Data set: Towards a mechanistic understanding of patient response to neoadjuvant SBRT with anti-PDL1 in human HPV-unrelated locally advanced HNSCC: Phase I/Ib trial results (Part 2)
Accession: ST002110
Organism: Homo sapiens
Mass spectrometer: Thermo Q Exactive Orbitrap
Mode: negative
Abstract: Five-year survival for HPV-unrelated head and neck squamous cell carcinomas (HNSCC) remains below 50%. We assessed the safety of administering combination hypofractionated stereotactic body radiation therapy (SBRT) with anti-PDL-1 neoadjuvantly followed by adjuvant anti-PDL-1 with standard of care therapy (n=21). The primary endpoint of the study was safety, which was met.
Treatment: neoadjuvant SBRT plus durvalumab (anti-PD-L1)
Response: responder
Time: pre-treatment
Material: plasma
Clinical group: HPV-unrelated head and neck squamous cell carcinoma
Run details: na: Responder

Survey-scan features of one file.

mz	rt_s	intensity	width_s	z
158.938	56	9.0e3	8	-
119.060	56	8.0e3	3	-
182.056	56	7.3e3	2	-
126.942	57	1.6e4	8	-
221.121	57	1.2e4	12	-
137.023	57	1.1e4	2	-
192.964	57	9.0e3	4	-
346.993	57	8.7e3	8	-
198.839	58	9.4e4	23	-
159.893	58	5.9e4	56	-
131.070	58	3.2e4	10	-
76.968	58	2.1e4	13	-
303.952	58	1.9e4	28	-
754.704	58	1.5e4	5	-
246.976	58	1.5e4	8	-
137.045	58	1.3e4	4	-
88.011	58	1.1e4	12	-
153.066	58	9.4e3	2	-
310.979	58	7.3e3	3	-
196.842	58	1.5e5	10	-
202.949	58	2.4e4	20	-
694.700	58	1.8e4	9	-
703.735	58	1.7e4	10	-
227.201	58	1.2e4	9	-
282.916	58	8.0e3	4	-
152.938	58	7.9e3	5	-
121.003	58	8.2e3	4	-
124.014	59	5.2e4	19	-
118.003	59	2.6e4	7	-
135.019	59	2.0e4	52	-
112.014	59	1.3e4	8	-
827.773	59	9.3e3	6	-
159.101	60	8.4e3	3	-
295.807	60	5.3e4	55	-
159.014	60	1.8e4	14	-
184.863	60	1.3e4	4	-
91.029	60	2.1e5	7	-
670.721	60	1.7e5	10	1
253.809	60	1.6e5	34	-
187.009	60	1.3e5	13	1
730.699	60	5.9e4	4	1
697.748	60	5.8e4	10	1
173.986	60	5.0e4	5	-
292.944	60	5.0e4	33	-
826.772	60	4.9e4	10	-
144.998	60	4.7e4	12	-
358.953	60	3.8e4	4	-
748.737	60	3.8e4	4	-
162.967	60	3.5e4	2	-
234.975	60	3.3e4	28	-
415.829	60	2.6e4	3	-
732.721	60	2.3e4	10	-
161.986	60	2.0e4	5	-
752.681	60	2.0e4	7	-
204.944	60	2.0e4	19	-
200.836	60	1.9e4	9	-
764.732	60	1.9e4	3	-
804.789	60	1.8e4	4	-
288.778	60	1.7e4	24	-
126.018	60	1.6e4	53	-
314.964	60	1.6e4	5	-
718.700	60	1.5e4	5	-
652.742	60	1.5e4	2	-
349.916	60	1.4e4	3	-
292.773	60	1.4e4	3	-
760.692	60	1.3e4	5	-
346.953	60	1.0e4	3	-
775.706	60	1.0e4	3	-
570.848	60	1.0e4	2	-
164.037	60	9.5e3	2	-
712.739	60	9.3e3	3	-
111.044	60	9.2e3	3	-
612.762	61	2.0e5	4	-
486.865	61	1.5e5	4	1
502.860	61	1.1e5	4	-
694.766	61	1.0e5	10	-
710.737	61	7.2e4	7	-
740.675	61	6.9e4	4	-
712.688	61	4.7e4	7	1
518.855	61	4.3e4	4	-
650.711	61	3.8e4	7	-
270.812	61	3.3e4	52	-
481.886	61	2.7e4	5	-
231.937	61	2.4e4	8	-
708.749	61	1.8e4	3	-
590.753	61	1.8e4	6	-
668.720	61	1.7e4	4	-
210.900	61	1.7e4	8	-
636.759	61	1.7e4	6	-
860.708	61	1.5e4	5	1
675.758	61	1.4e4	4	-
704.772	61	1.2e4	3	-
258.994	61	1.2e4	9	-
770.752	61	1.0e4	3	-
94.970	61	9.9e3	15	-
155.107	61	9.6e3	5	-
267.073	61	2.6e4	3	-
650.737	61	1.7e4	5	-
774.707	61	1.3e4	5	-
182.056	61	1.1e4	21	-
126.055	61	1.1e4	47	-
586.783	62	2.1e5	4	1
400.865	62	1.1e5	4	1
399.853	62	7.5e4	4	-
474.865	62	7.4e4	4	-
527.765	62	7.3e4	4	-
201.025	62	6.4e4	14	-
194.891	62	5.4e4	6	-
456.855	62	4.8e4	4	-
740.758	62	2.7e4	4	-
442.864	62	2.4e4	4	-
503.863	62	1.8e4	3	-
695.768	62	1.6e4	10	-
761.691	62	1.4e4	5	-
147.066	62	1.3e4	17	-
554.853	62	1.2e4	5	-
742.721	62	1.1e5	3	1
142.899	62	8.3e4	46	-
696.716	62	8.0e4	5	1
648.739	62	5.4e4	6	-
756.736	62	5.1e4	4	1
726.743	62	4.3e4	4	-
613.766	62	3.1e4	4	-
126.785	62	2.8e4	4	-
764.701	62	2.5e4	4	-
310.775	62	2.2e4	3	-
127.023	62	1.9e4	5	-
131.035	62	1.8e4	23	-
157.061	62	1.4e4	38	-
232.975	62	1.0e4	21	-
290.944	62	7.6e3	10	-
66.008	63	4.2e4	39	-
155.045	63	3.1e4	17	-
221.957	63	2.2e4	15	-
145.050	63	1.8e4	5	-
686.689	63	1.7e4	9	-
309.823	63	1.6e4	52	-
121.998	63	1.5e4	12	-
778.717	63	1.3e4	3	-
121.003	63	1.0e4	37	-
724.775	63	9.8e3	3	-
111.019	63	8.4e4	52	-
108.019	63	8.2e4	52	-
96.008	63	7.4e4	52	-
90.008	63	7.1e4	5	-
93.008	63	6.8e4	41	-
97.003	63	4.8e4	38	-
99.990	63	4.7e4	4	-
120.019	63	4.7e4	31	-
123.019	63	3.8e4	49	-
119.024	63	3.7e4	55	-
141.029	63	3.4e4	50	-
94.003	63	3.1e4	8	-
109.003	63	2.9e4	4	-
150.030	63	2.5e4	52	-
127.013	63	2.2e4	53	-
189.006	63	2.1e4	12	-
89.013	63	1.9e4	21	-
129.018	63	1.8e4	2	-
136.014	63	1.8e4	32	-
220.960	63	1.8e4	42	-
112.003	63	1.7e4	52	-
83.000	63	1.6e4	30	-
107.011	63	1.6e4	4	-
153.029	63	1.5e4	27	-
147.030	63	1.5e4	2	-
236.971	63	1.5e4	29	-
168.040	63	1.4e4	28	-
82.016	63	1.4e4	9	-
162.933	63	1.3e4	15	-
218.959	63	1.2e4	19	-
123.030	63	9.5e3	36	-
162.030	63	8.7e3	28	-
120.953	63	8.7e3	7	-
175.963	63	8.3e3	8	-
156.920	64	1.0e4	14	-
172.993	64	1.9e5	14	1
158.977	64	1.9e5	14	-
130.982	64	7.0e4	13	-
90.970	64	5.4e4	10	-
228.964	64	2.4e4	11	-
102.987	64	2.0e4	9	-
150.947	64	1.7e4	13	-
234.983	64	1.5e4	5	-
260.941	64	1.3e4	12	-
190.954	64	1.3e4	6	-
240.981	64	1.2e4	12	-
178.932	64	1.0e4	6	-
270.960	64	9.9e3	12	-
142.965	64	9.6e3	16	-
169.011	64	9.4e3	11	-
212.932	64	9.1e3	12	-
152.938	64	8.9e3	9	-
144.110	64	6.1e3	2	-
118.965	65	1.7e5	16	-
274.972	65	6.0e4	17	-
136.931	65	5.8e4	17	-
214.948	65	4.4e4	13	-
162.967	65	4.3e4	39	-
293.942	65	3.1e4	35	-
